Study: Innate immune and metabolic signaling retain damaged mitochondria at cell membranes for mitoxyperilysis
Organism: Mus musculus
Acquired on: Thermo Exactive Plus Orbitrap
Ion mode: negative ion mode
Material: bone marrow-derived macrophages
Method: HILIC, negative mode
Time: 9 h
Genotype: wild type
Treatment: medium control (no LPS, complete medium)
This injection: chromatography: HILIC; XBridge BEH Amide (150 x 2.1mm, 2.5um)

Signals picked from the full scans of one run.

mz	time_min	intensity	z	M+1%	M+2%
231.9433	3.89	6.3e4	-	-	-
158.8708	3.89	5.8e4	-	-	-
61.9920	3.89	5.3e4	-	-	-
167.1439	3.89	3.7e4	-	-	-
99.9257	3.89	3.1e4	-	-	-
134.8946	3.93	6.9e4	-	-	-
126.9049	3.93	5.9e4	-	-	-
62.0007	3.93	5.6e4	-	-	-
227.9970	3.93	4.0e4	-	-	-
160.8679	3.93	3.1e4	-	-	-
162.9398	3.93	2.9e4	-	-	-
61.9817	3.93	2.8e4	-	-	-
62.9920	3.97	7.1e4	-	-	-
62.0010	3.97	6.1e4	-	-	-
137.9667	3.97	3.1e4	-	-	-
61.9781	3.97	2.7e4	-	-	-
223.0282	4.01	5.8e5	1	3	8
275.0359	4.01	8.6e4	-	-	-
224.0277	4.01	7.8e4	-	-	-
132.8678	4.01	7.3e4	-	-	-
277.0328	4.01	3.3e4	-	-	-
240.0590	4.05	1.3e5	-	-	-
169.0869	4.05	6.2e4	-	-	-
62.0006	4.05	5.9e4	-	-	-
61.9746	4.05	3.0e4	-	-	-
125.0971	4.05	3.0e4	-	-	-
223.1338	4.05	2.9e4	-	-	-
239.1287	4.09	6.6e5	1	11	-
437.2403	4.09	3.8e5	-	-	-
195.1389	4.09	2.1e5	-	-	-
61.9825	4.09	8.5e4	-	-	-
61.9928	4.09	8.0e4	-	-	-
62.0005	4.09	6.4e4	-	-	-
61.9747	4.13	5.7e4	-	-	-
62.9848	4.18	3.2e5	-	-	-
180.0335	4.18	1.8e5	1	8	6
61.9924	4.18	4.6e4	-	-	-
126.9049	4.18	4.3e4	-	-	-
61.9975	4.18	3.3e4	-	-	-
150.9209	4.18	3.3e4	-	-	-
61.9983	4.18	3.0e4	-	-	-
61.9753	4.18	3.0e4	-	-	-
61.9756	4.18	2.7e4	-	-	-
63.9920	4.22	8.3e5	-	-	-
281.0592	4.22	1.3e5	2	23	-
193.0869	4.22	7.1e4	-	-	-
134.8648	4.22	4.4e4	-	-	-
153.9814	4.22	2.7e4	-	-	-
283.1102	4.26	2.9e5	1	17	-
290.0829	4.26	2.8e4	-	-	-
207.0120	4.30	5.2e5	1	8	4
353.0488	4.30	4.9e5	1	18	4
165.0226	4.30	1.6e5	-	-	-
62.0010	4.30	5.5e4	-	-	-
155.0349	4.30	3.6e4	-	-	-
237.0352	4.30	3.3e4	-	-	-
61.9780	4.30	2.7e4	-	-	-
126.9956	4.34	3.9e5	1	5	25
185.0277	4.34	2.9e5	1	7	-
256.0283	4.34	2.6e5	1	9	-
263.0227	4.34	2.3e5	1	7	-
317.1353	4.34	2.0e5	-	-	-
202.0542	4.34	1.1e5	-	-	-
61.9748	4.34	3.7e4	-	-	-
327.1634	4.34	2.8e4	-	-	-
188.0387	4.38	8.0e5	1	6	-
155.0020	4.38	2.0e5	1	4	85
151.0070	4.38	7.7e4	-	-	-
191.1077	4.38	5.7e4	-	-	-
160.9566	4.38	3.4e4	-	-	-
413.2004	4.38	3.3e4	-	-	-
132.9699	4.38	3.1e4	-	-	-
456.0369	4.42	6.8e4	-	-	-
92.0264	4.42	4.5e4	-	-	-
233.0817	4.42	3.9e4	-	-	-
155.0714	4.46	1.4e5	1	6	-
228.0698	4.46	7.2e4	-	-	-
174.0230	4.46	6.2e4	-	-	-
200.0022	4.46	6.2e4	-	-	-
79.9569	4.46	5.0e4	-	-	-
267.1000	4.46	4.4e4	-	-	-
164.9864	4.46	4.3e4	-	-	-
337.1422	4.46	3.0e4	-	-	-
429.0179	4.46	2.7e4	-	-	-
136.9914	4.51	4.5e5	-	-	-
217.1080	4.51	2.9e5	1	7	-
249.1527	4.51	2.6e5	1	11	-
225.0619	4.51	2.3e5	1	6	5
149.0096	4.51	2.2e5	-	-	-
182.0459	4.51	2.1e5	1	10	-
241.2172	4.51	1.9e5	1	13	-
166.0405	4.51	1.9e5	1	5	17
242.9944	4.51	1.4e5	2	18	-
472.3463	4.51	1.0e5	-	-	-
239.2014	4.51	8.6e4	1	16	-
199.0281	4.51	7.4e4	-	-	-
144.0455	4.51	6.5e4	-	-	-
167.0018	4.51	5.9e4	-	-	-
239.0595	4.51	5.8e4	-	-	-
483.1689	4.51	5.5e4	-	-	-
474.3616	4.51	4.2e4	-	-	-
235.1006	4.51	3.9e4	-	-	-
163.0400	4.51	3.7e4	-	-	-
223.0281	4.51	3.7e4	-	-	-
189.0920	4.51	3.6e4	-	-	-
163.0765	4.51	3.3e4	-	-	-
323.2954	4.51	3.2e4	1	22	-
136.0165	4.51	2.9e4	-	-	-
138.0559	4.51	2.9e4	-	-	-
152.9864	4.55	8.2e5	1	2	3
241.9961	4.55	4.3e5	2	15	-
133.9918	4.55	3.7e5	-	-	-
434.2370	4.55	2.6e5	1	27	-
151.0400	4.55	1.6e5	-	-	-
215.0513	4.55	1.4e5	1	16	17
199.0167	4.55	1.1e5	1	11	52
446.3307	4.55	6.4e4	-	-	-
120.9601	4.55	3.3e4	-	-	-
225.1858	4.55	2.9e4	-	-	-
339.3269	4.59	7.1e5	1	24	2
149.0608	4.59	6.4e5	1	6	-
197.0489	4.59	4.0e5	1	5	3
213.1859	4.59	1.2e5	1	14	-
410.2369	4.59	7.4e4	-	-	-
436.2526	4.59	4.0e4	-	-	-
416.2838	4.59	3.4e4	-	-	-
414.2682	4.59	3.4e4	-	-	-
152.0353	4.59	3.0e4	-	-	-
141.0169	4.59	3.0e4	-	-	-
199.1704	4.63	4.8e5	1	8	-
311.2954	4.63	4.5e5	1	16	-
325.3111	4.63	2.7e5	1	20	-
215.9991	4.63	1.9e5	2	17	-
197.1547	4.63	1.3e5	-	-	-
113.0244	4.63	5.1e4	-	-	-
183.0332	4.63	4.5e4	-	-	-
309.2797	4.63	4.3e4	-	-	-
412.2526	4.63	3.8e4	-	-	-
289.0867	4.63	3.8e4	-	-	-
195.0662	4.63	3.1e4	-	-	-
169.0869	4.63	2.9e4	-	-	-
386.2370	4.67	1.5e5	1	24	-
213.0768	4.67	1.3e5	-	-	-
127.0400	4.67	8.7e4	-	-	-
155.1441	4.67	7.9e4	-	-	-
297.2796	4.67	6.9e4	1	23	-
374.2370	4.67	4.8e4	-	-	-
227.1288	4.67	3.7e4	-	-	-
376.2524	4.67	3.2e4	-	-	-
329.2485	4.67	2.7e4	-	-	-
305.2483	4.67	2.7e4	-	-	-
473.2178	4.72	8.2e5	1	26	4
449.1735	4.72	7.2e5	1	23	30
360.2214	4.72	5.4e5	1	17	3
697.4711	4.72	2.8e5	1	47	11
303.2326	4.72	1.3e5	1	20	-
164.0177	4.72	6.3e4	-	-	-
83.0500	4.72	6.2e4	-	-	-
567.5360	4.72	5.4e4	1	31	-
221.0669	4.72	3.8e4	-	-	-
137.0244	4.76	9.6e5	1	5	1
281.2485	4.76	8.5e5	1	16	-
197.0585	4.76	1.7e5	-	-	-
173.0141	4.76	9.3e4	-	-	-
193.0903	4.76	7.2e4	1	8	-
669.4380	4.76	6.4e4	-	-	-
175.0112	4.76	6.3e4	-	-	-
94.9904	4.76	4.3e4	-	-	-
199.0558	4.76	3.4e4	-	-	-
265.0747	4.76	3.3e4	-	-	-
287.1053	4.76	3.1e4	-	-	-
99.9257	4.76	2.7e4	-	-	-
229.0385	4.80	2.7e5	1	6	4
140.9863	4.80	1.9e5	-	-	-
334.2056	4.80	1.9e5	1	18	-
138.0196	4.80	1.6e5	1	6	-
112.9856	4.80	1.0e5	1	7	-
129.0306	4.80	8.0e4	-	-	-
182.9886	4.80	7.6e4	-	-	-
135.0451	4.80	4.7e4	-	-	-
121.0295	4.84	6.9e5	1	4	-
269.2483	4.84	3.7e5	1	15	-
185.0125	4.84	1.4e5	-	-	-
197.0026	4.84	9.6e4	-	-	-
233.0276	4.84	8.9e4	-	-	-
327.2328	4.84	6.9e4	1	23	-
124.9715	4.84	5.5e4	-	-	-
279.2328	4.84	5.3e4	1	19	-
319.2408	4.84	3.9e4	1	21	32
239.0923	4.84	2.7e4	-	-	-
293.0797	4.84	2.6e4	-	-	-
253.2171	4.88	1.8e5	1	16	-
511.4724	4.88	1.0e5	1	27	-
539.5035	4.88	7.6e4	1	30	-
325.1421	4.88	5.6e4	1	19	34
234.1137	4.88	3.7e4	-	-	-
291.2092	4.88	3.7e4	-	-	-
200.0022	4.88	3.5e4	-	-	-
206.9750	4.88	3.5e4	-	-	-
427.2383	4.88	2.8e4	-	-	-
